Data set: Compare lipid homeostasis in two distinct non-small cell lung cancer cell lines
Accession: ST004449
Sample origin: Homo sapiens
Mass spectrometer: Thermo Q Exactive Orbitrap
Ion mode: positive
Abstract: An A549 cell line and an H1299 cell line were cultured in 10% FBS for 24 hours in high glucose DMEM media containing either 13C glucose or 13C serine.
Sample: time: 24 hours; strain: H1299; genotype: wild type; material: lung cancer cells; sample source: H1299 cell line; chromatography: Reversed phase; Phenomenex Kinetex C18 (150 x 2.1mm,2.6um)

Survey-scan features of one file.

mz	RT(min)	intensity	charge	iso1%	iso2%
729.5752	13.63	3.5e6	-	-	-
727.5675	13.63	2.8e6	-	-	-
733.5875	13.63	2.6e6	1	56	-
730.5773	13.64	4.9e6	-	-	-
726.5646	13.64	3.6e6	-	-	-
724.5577	13.64	2.9e6	1	71	-
753.5538	13.65	9.5e6	1	50	27
750.5438	13.66	2.5e7	1	42	16
748.5855	13.68	4.5e6	1	40	22
798.6007	13.68	2.6e6	-	-	-
1549.1891	13.69	2.7e6	-	-	-
794.6058	13.70	1.4e7	1	55	-
797.6161	13.70	9.2e6	1	49	29
732.5877	13.71	3.3e6	-	-	-
811.5910	13.72	3.7e6	-	-	-
811.6839	13.73	5.4e6	1	71	76
1576.2094	13.73	5.0e6	-	-	-
758.6015	13.73	3.7e6	-	-	-
797.6370	13.74	5.0e7	-	-	-
796.6337	13.74	4.4e7	-	-	-
795.6303	13.74	3.4e7	-	-	-
803.6569	13.74	3.2e7	1	52	52
807.6704	13.74	8.0e6	1	75	77
815.6977	13.74	2.8e6	1	48	62
786.6016	13.75	4.6e8	1	51	27
789.6109	13.75	3.1e8	1	48	37
799.6438	13.75	5.7e7	1	79	91
798.6403	13.75	5.2e7	-	-	-
803.6321	13.75	3.3e7	1	47	14
794.6270	13.75	3.3e7	-	-	-
747.5641	13.75	2.4e7	1	42	30
808.5823	13.75	8.8e6	1	48	-
754.5875	13.75	4.8e6	-	-	-
755.5910	13.75	3.9e6	-	-	-
752.5809	13.75	3.6e6	-	-	-
759.6048	13.75	3.2e6	-	-	-
753.5844	13.75	3.0e6	-	-	-
744.5543	13.76	8.7e7	1	47	21
792.5539	13.76	2.3e7	1	48	20
834.6009	13.76	2.1e7	1	52	-
1575.2059	13.76	5.9e6	-	-	-
756.5944	13.76	5.4e6	1	75	-
1577.2123	13.76	4.9e6	1	86	62
1572.1958	13.76	3.8e6	1	113	71
751.5776	13.76	3.1e6	-	-	-
1586.2426	13.76	2.7e6	-	-	-
726.5439	13.79	3.5e6	1	39	11
778.5878	13.81	5.0e6	-	-	-
776.5810	13.81	4.6e6	-	-	-
779.5914	13.81	4.1e6	-	-	-
768.5546	13.83	2.1e8	1	49	17
790.5362	13.83	6.2e6	1	49	-
780.5941	13.83	5.8e6	1	72	64
822.6418	13.83	4.6e6	-	-	-
627.5347	13.83	3.3e6	1	50	14
818.6277	13.83	2.6e6	-	-	-
810.6008	13.83	1.0e8	1	48	-
813.6107	13.83	2.1e7	-	-	-
839.6268	13.83	1.6e7	-	-	-
847.6537	13.83	6.8e6	-	-	-
848.6570	13.83	5.9e6	-	-	-
823.6459	13.83	4.6e6	1	84	86
821.6394	13.83	4.1e6	-	-	-
777.5845	13.83	3.1e6	-	-	-
820.6366	13.83	3.0e6	-	-	-
819.6314	13.83	3.0e6	-	-	-
853.6736	13.84	4.6e6	1	48	39
849.6602	13.85	7.4e6	1	73	92
846.6502	13.85	4.4e6	-	-	-
845.6469	13.85	4.2e6	-	-	-
738.5437	13.85	4.0e6	1	52	-
730.6146	13.85	3.4e6	1	69	63
718.5750	13.86	1.6e7	1	39	10
840.6302	13.86	8.5e6	-	-	-
842.6368	13.86	5.6e6	1	85	67
726.6012	13.86	4.4e6	1	55	105
770.6055	13.86	3.3e6	-	-	-
860.6172	13.86	2.8e6	1	54	-
537.5356	13.87	7.2e6	1	37	7
841.6334	13.90	1.2e7	-	-	-
836.6169	13.91	2.8e7	1	53	38
794.5699	13.91	1.1e7	1	53	30
797.5801	13.91	3.0e6	1	49	48
720.5909	13.92	2.0e7	1	44	12
723.6009	13.92	1.0e7	1	43	21
733.6346	13.92	8.0e6	1	63	91
731.6282	13.92	7.1e6	-	-	-
737.6476	13.92	5.1e6	1	48	71
729.6217	13.92	5.0e6	-	-	-
730.6253	13.92	4.3e6	-	-	-
741.6613	13.92	4.2e6	1	58	99
737.5858	13.93	2.8e7	1	47	12
815.6269	13.93	1.5e7	1	47	53
732.5545	13.93	1.1e7	1	42	16
814.6235	13.93	1.0e7	-	-	-
732.6316	13.93	5.4e6	-	-	-
787.6429	13.93	4.7e6	1	77	82
550.6287	13.93	3.9e6	1	42	8
786.6390	13.93	3.7e6	-	-	-
745.6743	13.93	3.3e6	1	52	66
728.6190	13.93	3.2e6	-	-	-
727.6153	13.93	2.8e6	-	-	-
777.6114	13.94	1.9e7	1	40	-
785.6381	13.94	3.9e6	-	-	-
784.6343	13.94	3.5e6	-	-	-
820.5851	13.94	2.9e6	1	56	-
783.6315	13.94	2.8e6	-	-	-
774.6016	13.95	4.3e7	1	49	24
779.6325	13.96	7.8e7	1	47	12
862.6326	13.96	1.8e7	1	56	58
865.6426	13.96	1.5e7	1	57	76
747.5996	13.96	3.1e6	-	-	-
702.5437	13.97	2.0e7	1	43	14
575.5408	13.97	5.1e6	1	39	8
705.5534	13.97	4.0e6	1	41	26
684.2033	13.97	8.7e6	1	52	36
744.5908	13.98	4.7e7	1	47	-
540.5036	13.98	7.0e6	1	40	7
829.6482	13.99	2.8e7	1	49	13
755.5693	14.01	8.4e6	1	40	41
761.6565	14.04	1.3e7	1	49	61
764.6401	14.04	3.9e6	1	54	12
769.6837	14.04	2.6e6	1	62	72
749.6164	14.04	3.6e7	1	45	27
757.6427	14.04	1.6e7	1	67	102
803.6269	14.04	1.3e7	1	51	54
755.6366	14.04	1.1e7	-	-	-
756.6385	14.04	9.5e6	-	-	-
754.6335	14.04	5.9e6	-	-	-
753.6300	14.04	5.6e6	-	-	-
765.6698	14.04	3.5e6	1	52	67
746.6062	14.05	5.8e7	1	46	16
800.6169	14.05	2.2e7	1	50	37
770.5702	14.05	1.9e7	1	47	19
776.5593	14.06	2.6e7	1	49	-
779.5693	14.06	8.7e6	1	44	-
680.4804	14.06	5.1e6	1	51	10
768.5883	14.06	2.5e6	-	-	-
663.4541	14.07	1.0e8	1	45	11
818.6061	14.07	5.0e6	1	56	-
728.5594	14.09	5.9e6	1	45	-
812.6167	14.10	3.8e7	-	-	-
770.6058	14.10	1.1e7	1	37	11
794.5705	14.10	6.6e6	1	45	-
1134.7888	14.10	4.4e6	1	65	30
796.6207	14.10	3.4e6	-	-	-
824.6568	14.10	2.5e6	-	-	-
752.5597	14.13	6.7e7	1	48	13
755.5694	14.13	1.3e7	1	39	28
773.6380	14.14	5.5e6	-	-	-
774.5415	14.14	3.6e6	1	52	-
794.7097	14.15	2.6e7	1	48	13
794.6065	14.15	1.8e7	1	50	-
778.5752	14.15	1.3e7	-	-	-
765.6115	14.15	1.3e7	1	45	38
775.6451	14.15	6.8e6	1	75	97
774.6430	14.15	5.3e6	-	-	-
771.6309	14.15	4.9e6	1	52	-
770.6270	14.15	3.5e6	-	-	-
785.6536	14.15	3.1e6	1	50	29
787.6855	14.15	2.5e6	1	63	70
762.6013	14.16	2.5e7	1	46	18
781.5852	14.16	5.2e6	1	43	66
779.6578	14.16	5.2e6	1	46	65
780.5817	14.16	3.2e6	-	-	-
769.6246	14.16	2.7e6	-	-	-
783.6728	14.16	2.6e6	1	74	104
581.5999	14.17	1.2e7	1	40	7
599.6105	14.17	9.8e6	1	35	7
772.6214	14.17	1.1e7	1	37	9
820.6217	14.17	8.9e6	1	53	-
775.6312	14.17	3.7e6	1	43	-
841.6425	14.20	8.2e6	1	61	71
838.6324	14.21	1.6e7	1	52	36
851.6758	14.21	3.5e6	1	67	91
850.6722	14.21	3.1e6	-	-	-
849.6690	14.21	2.9e6	-	-	-
768.5523	14.23	7.0e6	-	-	-
751.5861	14.23	4.7e6	1	77	46
605.5505	14.23	3.6e6	1	46	19
746.5701	14.24	1.3e8	1	47	20
796.6219	14.24	9.1e6	1	49	15
758.6087	14.24	5.5e6	1	77	67
799.6324	14.24	4.8e6	1	43	33
756.6030	14.24	4.7e6	-	-	-
754.5962	14.24	4.2e6	1	68	-
757.6062	14.24	3.8e6	-	-	-
807.6796	14.25	9.7e6	-	-	-
822.6374	14.25	6.2e6	1	66	62
835.6810	14.25	3.3e6	1	68	102
833.6741	14.25	2.6e6	1	72	-
793.6333	14.26	4.0e7	1	59	40
801.6597	14.26	3.4e7	-	-	-
799.6529	14.26	3.0e7	-	-	-
803.6663	14.26	3.0e7	1	64	67
825.6473	14.26	6.1e6	1	62	83
809.6863	14.26	5.2e6	1	73	78
812.6966	14.26	3.5e6	-	-	-
813.6999	14.26	3.5e6	1	77	-
797.6462	14.27	2.0e7	-	-	-
800.6563	14.28	3.3e7	-	-	-
802.6630	14.28	2.8e7	-	-	-
796.6429	14.28	2.2e7	-	-	-
808.6830	14.28	5.2e6	-	-	-
788.6174	14.29	2.7e8	1	50	27
791.6267	14.29	8.6e7	1	50	-
798.6498	14.29	2.9e7	-	-	-
796.5856	14.29	1.2e7	1	51	21
810.5982	14.29	1.0e7	1	47	14
815.7067	14.29	2.7e6	1	64	67
815.6825	14.30	2.7e6	1	40	-
811.6694	14.31	7.0e6	1	52	42
868.6621	14.32	4.0e6	-	-	-
772.5862	14.34	6.5e6	1	55	44
869.6654	14.35	4.2e6	-	-	-
814.6330	14.36	6.6e7	1	52	54
817.6426	14.36	3.7e7	1	58	73
829.6823	14.36	7.5e6	1	66	66
972.7358	14.36	7.4e6	1	54	22
828.6789	14.36	6.8e6	-	-	-
826.6724	14.36	6.3e6	-	-	-
825.6692	14.36	6.2e6	-	-	-
984.7758	14.36	2.9e6	1	59	93
827.6758	14.37	6.9e6	-	-	-
824.6655	14.37	6.0e6	-	-	-
833.6959	14.37	3.2e6	-	-	-
832.6925	14.38	3.1e6	-	-	-
754.5755	14.39	4.5e6	1	52	-
836.6147	14.39	3.4e6	1	50	-
613.5510	14.43	2.7e6	1	39	-
822.6018	14.44	4.5e6	1	54	-
876.8022	14.46	5.0e7	1	63	-
864.6491	14.49	1.2e7	1	53	53
878.8085	14.49	9.9e6	-	-	-
867.6588	14.49	6.0e6	-	-	-
799.6700	14.49	3.3e6	1	41	22
881.7573	14.49	3.2e6	1	59	20
758.2227	14.51	6.0e6	1	70	48
780.5912	14.52	1.2e7	1	49	20
798.6367	14.53	2.6e6	1	36	-
890.6642	14.54	3.6e6	1	63	78
893.6743	14.55	2.6e6	1	89	97
822.6381	14.57	5.0e6	1	51	-
840.6487	14.57	2.5e6	1	53	80
565.5672	14.58	2.6e7	1	39	7
730.5753	14.60	1.1e7	1	45	-
783.6011	14.61	3.1e6	-	-	-
603.5722	14.63	2.0e7	1	40	8
748.6223	14.63	1.3e7	1	50	14
751.6322	14.63	5.9e6	1	48	38
802.6329	14.63	5.0e6	1	57	33
761.6659	14.63	3.4e6	1	55	78
759.6593	14.63	3.1e6	1	73	-
568.5350	14.64	2.1e7	1	39	6
1136.8048	14.64	5.1e6	1	63	24
608.5274	14.64	4.0e6	1	39	6
772.6225	14.65	1.2e7	1	48	-
827.6634	14.66	4.3e6	1	51	64
824.6535	14.67	6.9e6	1	52	27
820.7163	14.72	6.6e6	-	-	-
818.7096	14.72	6.2e6	-	-	-
810.6829	14.72	6.1e6	1	54	19
822.7235	14.72	3.9e6	-	-	-
830.7495	14.72	3.0e6	1	55	76
826.7362	14.72	2.6e6	-	-	-
828.7427	14.72	3.0e6	-	-	-
784.6675	14.75	5.9e6	-	-	-
785.6722	14.75	5.0e6	1	52	-
777.6483	14.75	4.3e6	1	46	50
774.6382	14.76	9.9e6	1	46	19
787.6697	14.79	1.3e7	1	47	18
806.6074	14.79	7.4e6	1	51	25
609.6312	14.81	2.5e7	1	44	9
825.7252	14.81	3.8e6	-	-	-
827.7314	14.81	3.8e6	-	-	-
835.6670	14.81	3.7e6	1	52	31
844.7233	14.81	2.8e6	1	51	15
829.7382	14.81	2.6e6	-	-	-
813.6858	14.82	4.6e7	1	54	35
822.7419	14.82	3.5e7	1	49	13
627.6419	14.82	2.4e7	1	42	9
819.7055	14.82	6.2e6	-	-	-
649.6236	14.82	3.6e6	1	39	9
821.7127	14.82	3.3e6	-	-	-
823.7203	14.82	3.2e6	-	-	-
817.6991	14.83	1.1e7	-	-	-
551.5038	14.87	4.2e6	1	43	8
848.6534	14.87	3.1e6	1	61	25
866.6643	14.89	4.2e6	1	55	44
974.7518	14.93	1.0e7	1	62	19
986.7919	14.93	3.1e6	1	50	54
996.7334	14.93	2.8e6	1	55	20
824.6537	14.97	2.7e6	1	57	-
816.6492	14.98	7.1e6	1	51	47
617.5735	14.98	3.2e6	1	50	-
892.6802	14.98	2.6e6	1	63	51
627.6070	14.99	7.7e6	1	49	-
625.6003	14.99	7.7e6	1	62	-
623.5937	14.99	6.1e6	-	-	-
629.6137	14.99	5.3e6	1	40	-
624.5970	14.99	4.5e6	-	-	-
622.5903	14.99	3.3e6	-	-	-
631.6205	14.99	2.8e6	1	50	-
615.5669	15.00	8.9e6	1	41	-
580.5297	15.00	7.6e6	1	42	-
612.5569	15.00	7.6e6	1	44	21
590.5633	15.00	6.4e6	1	57	-
592.5699	15.00	6.2e6	1	50	-
588.5566	15.00	4.9e6	-	-	-
594.5766	15.00	4.2e6	1	40	-
621.5870	15.00	3.2e6	-	-	-
587.5532	15.00	2.8e6	-	-	-
586.5500	15.00	2.7e6	-	-	-
582.5363	15.00	2.6e6	1	50	-
577.5198	15.01	6.8e6	1	40	20
589.5600	15.01	3.6e6	-	-	-
822.7563	15.03	9.2e6	1	65	24
832.2419	15.07	3.9e6	1	74	55
846.6780	15.08	3.2e6	-	-	-
847.6814	15.08	3.0e6	1	58	64
842.6647	15.09	3.8e6	1	55	93
655.6040	15.13	3.1e7	1	44	11
660.5590	15.13	6.1e6	1	40	9
638.5755	15.14	1.2e7	1	36	15
641.5828	15.14	7.7e6	1	46	46
620.5669	15.14	4.5e6	1	41	9
606.5455	15.17	4.2e6	1	40	-
801.6856	15.17	3.5e6	1	49	21
603.5355	15.17	3.1e6	1	44	24
850.6336	15.17	2.7e6	1	51	36
808.6230	15.20	5.1e6	1	50	21
810.6832	15.28	2.6e6	1	54	-
593.5986	15.37	1.8e7	1	43	8
812.6986	15.38	1.5e7	1	52	16
818.7186	15.38	9.1e6	1	50	63
794.6878	15.38	5.5e6	1	48	15
904.8248	15.38	5.1e6	-	-	-
822.7320	15.38	4.5e6	1	51	76
834.6801	15.38	3.7e6	1	50	17
800.7080	15.38	3.3e6	1	50	65
620.5981	15.38	3.0e6	1	40	9
830.7585	15.38	3.0e6	1	59	88
631.6038	15.40	2.9e7	1	42	10
596.5665	15.41	2.6e7	1	41	9
902.8184	15.41	2.4e7	1	66	-
636.5589	15.41	7.0e6	1	38	6
681.6195	15.42	1.5e7	1	46	11
664.5928	15.43	3.0e6	1	44	11
686.5746	15.43	2.6e6	1	46	10
837.6826	15.57	2.8e6	1	49	27
637.6625	15.58	3.4e7	1	45	10
815.7011	15.58	2.8e7	1	53	23
819.7135	15.58	2.7e6	1	47	62
655.6730	15.59	3.6e7	1	45	10
677.6548	15.59	6.7e6	1	42	10
654.6668	15.59	2.6e6	-	-	-
630.6189	15.62	3.8e6	1	49	-
634.6323	15.62	3.3e6	1	44	-
632.6255	15.62	2.6e6	1	45	-
648.6295	15.63	4.2e6	1	48	67
652.6429	15.63	3.5e6	1	54	-
579.5353	15.70	3.9e6	1	38	6
876.8651	15.73	3.0e6	-	-	-
877.8685	15.74	4.1e6	1	71	95
699.6786	15.74	3.8e6	1	52	14
881.8818	15.74	2.8e6	1	58	59
873.8553	15.75	2.5e6	-	-	-
863.8219	15.83	3.2e6	1	74	101
875.8619	15.84	3.6e6	-	-	-
851.7819	15.85	2.7e6	-	-	-
848.7717	15.88	1.2e7	1	67	26
953.8376	15.89	2.6e6	-	-	-
852.6493	15.90	3.0e6	1	54	27
952.8343	15.94	3.9e6	-	-	-
548.5409	16.04	2.7e6	1	53	13
785.7398	16.28	1.1e7	1	52	14
864.8028	16.35	3.0e6	1	57	17
650.6449	16.48	4.5e6	1	46	51
632.6343	16.48	4.3e6	1	46	-
903.8836	16.57	2.5e6	1	84	-
905.8905	16.59	2.9e6	1	61	-
891.8435	16.59	2.8e6	1	68	90
607.5663	16.70	2.9e6	1	42	7
875.7904	16.73	3.2e6	1	38	67
874.7869	16.77	5.1e6	-	-	-
647.4591	16.79	3.3e6	1	45	11
841.8025	17.08	2.4e7	1	56	17
890.8184	17.44	3.9e6	-	-	-
699.5963	17.49	6.8e6	1	46	9
794.7240	17.91	3.4e6	1	56	14
867.8176	18.41	1.6e7	1	59	19
820.7395	18.48	6.3e6	1	56	-
852.8023	18.51	5.0e6	1	59	-
824.7708	18.87	8.2e6	1	77	36
893.8332	18.94	1.1e7	1	61	19
846.7553	19.10	3.6e6	1	60	17
813.7705	19.50	6.1e6	1	57	-
714.6185	19.50	2.5e6	1	49	-
878.8179	19.58	2.0e7	1	62	21
850.7865	19.63	9.0e6	1	64	-
